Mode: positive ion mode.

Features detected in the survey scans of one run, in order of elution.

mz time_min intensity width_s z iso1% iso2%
338.337 16.62 3.7e1 7 - - -
195.127 16.62 3.3e1 3 - - -
543.444 16.62 1.2e2 44 - - -
582.493 16.62 9.9e1 9 - - -
584.485 16.62 9.7e1 4 - - -
646.617 16.62 9.5e1 29 - - -
530.433 16.62 9.3e1 6 - - -
515.415 16.62 8.4e1 6 - - -
448.379 16.62 7.2e1 11 - - -
726.622 16.62 6.6e1 5 - - -
624.543 16.62 5.2e1 7 - - -
727.610 16.62 4.4e1 4 - - -
555.575 16.62 4.1e1 4 - - -
754.652 16.62 3.9e1 4 - - -
487.376 16.63 1.1e2 13 - - -
565.519 16.63 1.1e2 4 - - -
510.491 16.63 1.1e2 8 1 47 -
422.366 16.63 9.0e1 5 - - -
591.563 16.63 8.4e1 10 - - -
598.507 16.63 8.3e1 4 - - -
453.408 16.63 7.3e1 6 - - -
367.311 16.63 7.1e1 3 - - -
504.445 16.63 7.0e1 7 - - -
751.535 16.63 7.0e1 6 - - -
512.512 16.63 6.9e1 13 - - -
457.349 16.63 6.3e1 9 - - -
666.684 16.63 6.0e1 3 - - -
371.285 16.63 6.0e1 5 - - -
583.595 16.63 4.9e1 5 - - -
291.256 16.63 4.5e1 9 - - -
651.657 16.63 3.7e1 5 - - -
832.245 16.63 3.1e1 8 - - -
556.448 16.64 1.3e2 10 - - -
583.499 16.64 1.1e2 6 - - -
532.466 16.64 1.1e2 3 - - -
477.405 16.64 8.5e1 5 - - -
415.300 16.64 7.8e1 15 - - -
630.474 16.64 5.7e1 8 - - -
760.592 16.64 4.6e1 8 - - -
497.486 16.64 4.4e1 5 - - -
359.240 16.64 4.4e1 6 - - -
182.192 16.64 3.3e1 2 - - -
455.388 16.65 9.7e1 4 - - -
512.519 16.65 9.2e1 6 - - -
599.505 16.65 8.8e1 8 - - -
648.630 16.65 8.7e1 4 - - -
585.498 16.65 8.2e1 5 - - -
540.455 16.65 8.2e1 3 - - -
446.349 16.65 5.9e1 8 - - -
718.272 16.65 4.5e1 3 - - -
793.588 16.65 4.4e1 3 - - -
382.336 16.65 3.6e1 4 - - -
102.074 16.65 3.6e1 7 - - -
732.550 16.65 3.3e1 5 - - -
605.545 16.66 1.1e2 5 - - -
450.403 16.66 1.1e2 11 - - -
601.507 16.66 1.1e2 5 - - -
464.411 16.66 9.8e1 19 - - -
664.651 16.66 7.2e1 4 - - -
672.523 16.66 5.2e1 7 - - -
498.501 16.66 5.2e1 15 - - -
516.446 16.66 4.9e1 5 - - -
832.630 16.66 4.3e1 6 - - -
458.351 16.66 3.9e1 9 - - -
481.430 16.67 1.3e2 3 - - -
555.449 16.67 8.8e1 16 - - -
540.548 16.67 7.4e1 3 - - -
539.531 16.67 6.8e1 9 - - -
660.507 16.67 5.9e1 5 - - -
381.313 16.67 5.5e1 5 - - -
634.619 16.68 9.7e1 9 - - -
684.579 16.68 9.1e1 8 - - -
567.548 16.68 8.3e1 3 - - -
419.354 16.68 8.1e1 3 - - -
558.477 16.68 8.1e1 5 - - -
397.335 16.68 8.0e1 3 - - -
644.496 16.68 7.5e1 6 - - -
490.418 16.68 7.4e1 4 - - -
313.236 16.68 6.0e1 5 - - -
688.666 16.68 5.3e1 3 - - -
409.350 16.68 5.2e1 3 - - -
802.624 16.68 3.1e1 3 - - -
557.460 16.68 1.0e2 12 - - -
465.400 16.68 9.6e1 4 - - -
443.334 16.68 9.4e1 27 - - -
492.444 16.68 8.6e1 3 - - -
408.354 16.68 7.7e1 7 - - -
705.523 16.68 7.7e1 11 - - -
411.358 16.68 7.5e1 13 - - -
574.432 16.68 5.6e1 3 - - -
713.591 16.68 4.6e1 6 - - -
415.295 16.69 1.1e2 9 - - -
422.350 16.69 1.0e2 4 - - -
475.383 16.69 9.5e1 2 - - -
650.658 16.69 7.0e1 5 - - -
462.394 16.69 5.9e1 4 - - -
280.166 16.69 5.4e1 3 - - -
654.627 16.69 5.1e1 6 - - -
733.550 16.69 3.9e1 4 - - -
365.292 16.69 3.3e1 4 - - -
536.514 16.70 1.1e2 8 - - -
527.442 16.70 9.4e1 7 - - -
477.412 16.70 9.3e1 9 - - -
526.535 16.70 7.0e1 14 - - -
553.450 16.70 4.8e1 3 - - -
556.580 16.70 3.4e1 7 - - -
588.533 16.71 1.1e2 7 - - -
554.559 16.71 9.5e1 7 - - -
505.440 16.71 9.3e1 14 - - -
596.606 16.71 8.8e1 7 - - -
553.537 16.71 8.2e1 10 - - -
749.548 16.71 5.4e1 3 - - -
389.284 16.71 5.1e1 14 - - -
354.293 16.71 4.9e1 6 - - -
513.518 16.71 3.8e1 6 - - -
571.471 16.72 1.2e2 10 - - -
582.591 16.72 9.7e1 6 - - -
783.580 16.72 9.6e1 3 1 64 -
501.405 16.72 9.4e1 3 - - -
662.657 16.72 6.9e1 6 - - -
533.369 16.72 6.4e1 7 - - -
502.413 16.72 6.1e1 5 - - -
664.672 16.72 6.0e1 2 - - -
369.317 16.72 5.2e1 12 - - -
697.597 16.72 4.3e1 4 - - -
920.723 16.72 3.8e1 3 - - -
384.350 16.72 3.7e1 4 - - -
551.514 16.73 1.1e2 7 - - -
423.353 16.73 1.0e2 19 - - -
519.459 16.73 9.8e1 11 - - -
473.373 16.73 9.0e1 13 - - -
540.539 16.73 8.4e1 8 - - -
442.357 16.73 5.0e1 5 - - -
795.558 16.73 4.7e1 5 - - -
355.298 16.73 4.3e1 5 - - -
587.491 16.73 1.1e2 5 - - -
646.609 16.73 1.0e2 3 - - -
636.623 16.73 1.0e2 4 - - -
629.540 16.73 9.1e1 7 - - -
461.382 16.73 8.7e1 6 - - -
647.583 16.73 8.1e1 5 - - -
273.165 16.73 7.6e1 13 - - -
610.627 16.73 7.5e1 13 - - -
367.308 16.73 6.1e1 16 - - -
488.390 16.73 6.1e1 5 - - -
474.380 16.73 5.5e1 6 - - -
291.250 16.73 4.4e1 5 - - -
537.505 16.74 1.1e2 11 - - -
535.491 16.74 1.0e2 8 - - -
619.586 16.74 7.7e1 5 - - -
516.434 16.74 7.0e1 11 - - -
217.104 16.74 7.0e1 16 - - -
674.642 16.74 7.0e1 8 - - -
711.616 16.74 4.7e1 13 - - -
717.569 16.74 4.2e1 5 - - -
409.352 16.74 3.9e1 2 - - -
507.459 16.75 1.0e2 6 - - -
521.470 16.75 1.0e2 10 - - -
543.439 16.75 9.8e1 8 - - -
585.489 16.75 9.5e1 19 - - -
672.634 16.75 6.1e1 6 - - -
525.413 16.75 6.1e1 5 - - -
102.091 16.75 5.7e1 10 - - -
471.366 16.75 5.6e1 7 - - -
924.272 16.75 5.4e1 8 - - -
426.395 16.75 5.0e1 11 - - -
382.330 16.75 4.2e1 3 - - -
349.296 16.75 3.9e1 5 - - -
437.380 16.76 9.3e1 4 - - -
684.592 16.76 8.8e1 6 - - -
422.365 16.76 7.5e1 5 - - -
462.392 16.76 6.7e1 6 - - -
497.470 16.76 6.3e1 7 - - -
925.269 16.76 5.4e1 5 - - -
674.506 16.76 5.0e1 7 - - -
628.196 16.76 4.2e1 6 - - -
322.292 16.76 3.8e1 6 - - -
570.595 16.76 3.4e1 4 - - -
602.546 16.77 1.1e2 4 - - -
543.454 16.77 1.0e2 4 - - -
447.357 16.77 9.9e1 17 - - -
577.530 16.77 9.5e1 5 - - -
744.593 16.77 8.2e1 19 - - -
408.361 16.77 8.2e1 10 - - -
544.471 16.77 7.3e1 11 - - -
446.340 16.77 5.9e1 4 - - -
460.365 16.77 5.6e1 6 - - -
615.189 16.77 5.1e1 5 - - -
434.373 16.77 4.4e1 6 - - -
688.680 16.77 4.2e1 6 - - -
679.458 16.77 4.2e1 10 - - -
103.957 16.77 4.1e1 12 - - -
352.304 16.77 4.0e1 7 - - -
706.706 16.77 3.6e1 7 - - -
635.420 16.77 3.6e1 8 - - -
512.417 16.78 1.2e2 13 - - -
495.456 16.78 8.9e1 15 - - -
561.512 16.78 8.5e1 6 - - -
616.584 16.78 8.4e1 5 - - -
795.545 16.78 4.6e1 7 - - -
